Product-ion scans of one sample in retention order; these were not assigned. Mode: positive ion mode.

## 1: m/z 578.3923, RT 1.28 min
> 30 %: [520.340]
10–30 %: [184.073 578.392]
≤ 10 %: [502.327]

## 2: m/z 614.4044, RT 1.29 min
> 30 %: [614.403]
10–30 %: [88.113]
≤ 10 %: [113.097 227.195 429.232 491.188 527.302 543.429 561.459 579.407]

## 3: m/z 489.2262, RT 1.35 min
> 30 %: [489.227]
10–30 %: [59.063 472.278]
≤ 10 %: [105.070 119.086 120.089 209.116 249.110 281.136 392.346 415.213 416.215 418.379 431.174 436.389 445.366 471.341]

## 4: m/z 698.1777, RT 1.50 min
> 30 %: [638.160 698.179]
10–30 %: [521.137 594.169]
≤ 10 %: [656.161]

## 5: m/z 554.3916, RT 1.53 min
> 30 %: [496.340]
10–30 %: [184.073 554.393]
≤ 10 %: [478.329]

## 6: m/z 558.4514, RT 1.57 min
> 30 %: [558.448]
10–30 %: [372.232 373.232 523.432 541.438]
≤ 10 %: [89.061 90.065 133.085 134.090 135.090 177.111 178.115 179.117 221.139 245.229 281.248 299.259 317.271 329.204 347.294 371.231 469.405 487.412 500.348 505.420]

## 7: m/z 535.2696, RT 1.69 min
> 30 %: [535.271]
10–30 %: [59.063]
≤ 10 %: [255.155 283.187 339.252 435.165 475.293 477.219 482.381 500.379 517.396 518.389]

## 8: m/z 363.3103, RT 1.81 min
> 30 %: [133.087 195.126 251.046 303.219 328.252]
10–30 %: [59.065 89.062 201.146 242.946 281.185 328.264]
≤ 10 %: [167.135 177.111 178.073 202.147 220.064 258.152 280.168 321.203 345.293]

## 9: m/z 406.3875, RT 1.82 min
> 30 %: [88.114 406.390]
≤ 10 %: [281.049]

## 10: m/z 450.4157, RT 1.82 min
> 30 %: [88.114 450.416]
10–30 %: [433.150]
≤ 10 %: [100.117 415.324 432.367]

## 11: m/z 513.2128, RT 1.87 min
> 30 %: [457.152 513.216]

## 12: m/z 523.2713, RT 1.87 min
> 30 %: [184.073 505.348 523.271]
10–30 %: [59.062 104.107 185.078]
≤ 10 %: [105.112 124.999 340.289 359.189 377.373 469.402 487.408 505.421]

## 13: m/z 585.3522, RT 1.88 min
> 30 %: [585.354]
10–30 %: [59.063 171.150]
≤ 10 %: [95.085 113.096 252.207 361.224 361.241 473.260 473.291 498.278 525.248 532.447 550.450 567.379 567.402 567.455 568.452 568.468 568.478]

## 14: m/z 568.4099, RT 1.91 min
> 30 %: [510.357]
10–30 %: [184.074 568.408]
≤ 10 %: [492.346]

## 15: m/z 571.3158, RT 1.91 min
> 30 %: [133.087 371.229 372.232]
10–30 %: [89.061 177.112 554.435 571.320]
≤ 10 %: [134.090 178.116 221.138 327.199 328.204]

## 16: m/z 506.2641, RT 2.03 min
> 30 %: [321.029 377.091 433.154 489.217]
≤ 10 %: [147.020 279.114 335.178]

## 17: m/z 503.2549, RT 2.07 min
> 30 %: [447.194 503.256]
10–30 %: [313.121]
≤ 10 %: [83.051 133.063 171.120 175.013 227.046 257.060 283.107 369.192 467.391 485.395]

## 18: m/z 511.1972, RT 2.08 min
> 30 %: [455.135 511.198]
≤ 10 %: [184.074 493.349]

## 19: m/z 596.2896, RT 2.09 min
> 30 %: [596.291]
10–30 %: [88.113 578.490]
≤ 10 %: [100.109 279.238 280.226 334.283 391.353 392.349 406.387 417.154 436.351 451.357 477.125 515.439 533.215 536.264 536.298 543.444 543.470 560.469 561.421 561.477 561.497 579.454]

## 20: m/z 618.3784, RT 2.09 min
> 30 %: [88.114 618.376]
≤ 10 %: [531.274]

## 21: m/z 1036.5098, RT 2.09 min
> 30 %: [531.273 548.301 1036.511]
≤ 10 %: [119.085 397.201]

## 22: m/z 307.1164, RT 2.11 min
> 30 %: [133.063 247.146 307.118]
10–30 %: [119.087 139.113 248.124]
≤ 10 %: [83.046 88.109 88.118 89.114 98.977 105.077 135.114 137.034 209.153 224.142 237.179 247.087 265.128]

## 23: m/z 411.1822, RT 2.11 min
> 30 %: [133.066 310.171 411.177]
10–30 %: [296.183 351.192]
≤ 10 %: [105.069 243.105 277.106 295.188 304.695 309.185 324.199 351.230 370.189 393.370 394.243]

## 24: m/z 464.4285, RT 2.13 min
> 30 %: [88.113 171.139 464.431]
10–30 %: [292.301 310.312 429.339 446.303]
≤ 10 %: [223.170 383.331 390.276 401.335 411.326 447.351]

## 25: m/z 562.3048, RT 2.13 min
> 30 %: [74.099 119.085 411.178 433.149 527.408 531.281]
10–30 %: [88.114 133.068 251.190 263.129 281.175 282.179 397.190 441.201 452.185 502.281 509.400 545.428]
≤ 10 %: [199.039 217.121 235.151 279.124 295.127 503.220 504.186 545.296 545.314 560.644]

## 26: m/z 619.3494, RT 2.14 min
> 30 %: [88.114]
10–30 %: [89.117]
≤ 10 %: [532.277]

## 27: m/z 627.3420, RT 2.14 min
> 30 %: [97.077 627.343]
≤ 10 %: [59.067 139.125 219.174 295.196 310.173 311.175 371.250 424.194 447.115 480.249 554.198 554.293 556.446 564.379 567.233 567.317 574.462 592.462 610.242 610.268 610.458 610.468]

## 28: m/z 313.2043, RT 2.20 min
> 30 %: [149.024 295.194]
10–30 %: [91.056 205.088]

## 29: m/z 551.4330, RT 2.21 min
> 30 %: [295.194 534.287 551.434]
≤ 10 %: [119.086]

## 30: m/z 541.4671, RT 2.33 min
> 30 %: [133.087 327.201 328.206 524.425]
10–30 %: [89.061 134.089 177.112]
≤ 10 %: [178.116 221.138 283.178 506.428]

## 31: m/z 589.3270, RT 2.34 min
> 30 %: [589.326]
10–30 %: [59.063]
≤ 10 %: [531.275 546.352 547.354 587.454]

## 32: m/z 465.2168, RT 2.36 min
> 30 %: [220.125 235.149 331.148]
10–30 %: [223.148 237.165 281.113]
≤ 10 %: [119.085 197.071 205.102 299.118 313.135 361.204 405.226 430.330 447.311]

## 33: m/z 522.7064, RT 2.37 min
> 30 %: [88.115 459.384 479.242 504.415]
10–30 %: [88.111 486.407]

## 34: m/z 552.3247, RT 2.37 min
> 30 %: [552.322]
10–30 %: [88.113]
≤ 10 %: [184.074 235.148 331.150 449.265 465.219 496.333 511.201 534.378 534.472 535.290]

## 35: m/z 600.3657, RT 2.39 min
> 30 %: [600.371]
10–30 %: [88.113]
≤ 10 %: [89.061 100.116 119.088 133.068 133.085 177.110 281.245 320.258 321.244 415.258 532.276 540.307 559.174 562.330 582.395 582.460 583.447 598.579]

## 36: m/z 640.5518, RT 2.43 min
> 30 %: [640.549]
10–30 %: [577.485 623.261]
≤ 10 %: [88.115 279.233 297.241 315.256 326.312 359.219 360.256 361.232 434.160 435.353 489.180 520.277 559.476 567.242 580.271 580.395 584.266 586.468 587.468 587.505 595.253 595.487 605.434 605.523 623.309]

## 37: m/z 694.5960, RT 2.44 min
> 30 %: [579.533 694.599]
10–30 %: [100.113 634.445]
≤ 10 %: [279.229 307.267 633.452 677.420]

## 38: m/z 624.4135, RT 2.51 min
> 30 %: [624.410]
10–30 %: [59.064]
≤ 10 %: [88.114 179.137 184.075 207.032 221.088 479.193 553.432 562.313 564.176 589.445 589.469 607.392 607.479 617.492]

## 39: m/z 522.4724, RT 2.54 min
> 30 %: [522.474]
10–30 %: [88.114]
≤ 10 %: [184.073 469.400 487.422 504.354 504.404 505.392 505.424]

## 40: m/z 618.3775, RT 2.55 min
> 30 %: [88.114 618.378]
≤ 10 %: [339.249 531.273]

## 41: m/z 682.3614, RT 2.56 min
> 30 %: [682.363]
10–30 %: [581.242 637.305]
≤ 10 %: [525.175]

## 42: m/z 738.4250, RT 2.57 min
> 30 %: [738.423]
10–30 %: [102.129 637.301]
≤ 10 %: [581.245]

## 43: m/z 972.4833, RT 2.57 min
> 30 %: [637.304 654.331]
10–30 %: [581.242 972.480]
≤ 10 %: [638.309]

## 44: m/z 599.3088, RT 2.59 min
> 30 %: [219.175 531.273]
10–30 %: [69.045 119.087 263.125 397.202 411.180 526.300 563.475 581.505]
≤ 10 %: [133.064 163.114 179.108 307.117 321.273 457.137 457.156 470.221 470.230 526.177 526.280 539.290 545.504 546.473 581.465 582.254]

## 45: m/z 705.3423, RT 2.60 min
> 30 %: [705.345]
10–30 %: [69.048 645.322]
≤ 10 %: [184.072 219.171 617.183 620.494 642.420 642.482 644.316 644.341 645.289 645.406 663.319 664.291 666.786 688.460]

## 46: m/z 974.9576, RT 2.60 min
> 30 %: [637.305 659.287 974.960]
10–30 %: [581.241 638.310 654.333]
≤ 10 %: [639.314 640.319 660.292 966.447]

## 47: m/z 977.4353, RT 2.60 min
> 30 %: [659.288 977.437]
≤ 10 %: [660.288]

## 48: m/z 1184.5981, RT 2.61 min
> 30 %: [531.274 1184.599]
10–30 %: [548.302]
≤ 10 %: [397.202 637.306]

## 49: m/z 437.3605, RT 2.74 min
> 30 %: [437.360]
10–30 %: [420.259]
≤ 10 %: [88.113 181.027 256.965 303.121 377.198 402.339 419.355 420.316]

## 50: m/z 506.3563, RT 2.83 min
> 30 %: [88.113 377.089 433.152 489.214 506.354]
10–30 %: [321.031 419.271 470.407 471.237 471.397 488.406 489.277]
≤ 10 %: [100.112 102.127 119.086 433.202 450.125 452.401 453.219 453.375 470.423 471.356 488.426 489.300 489.406]

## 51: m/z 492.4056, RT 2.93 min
> 30 %: [102.128 363.172 419.232 475.302 492.406]
10–30 %: [251.046 307.109 320.332 338.343 475.373]
≤ 10 %: [88.114 100.112 411.104 474.338]

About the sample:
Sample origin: Homo sapiens
Material: plasma
Method: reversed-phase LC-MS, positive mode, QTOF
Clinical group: healthy control
Treatment: peak exercise
Study: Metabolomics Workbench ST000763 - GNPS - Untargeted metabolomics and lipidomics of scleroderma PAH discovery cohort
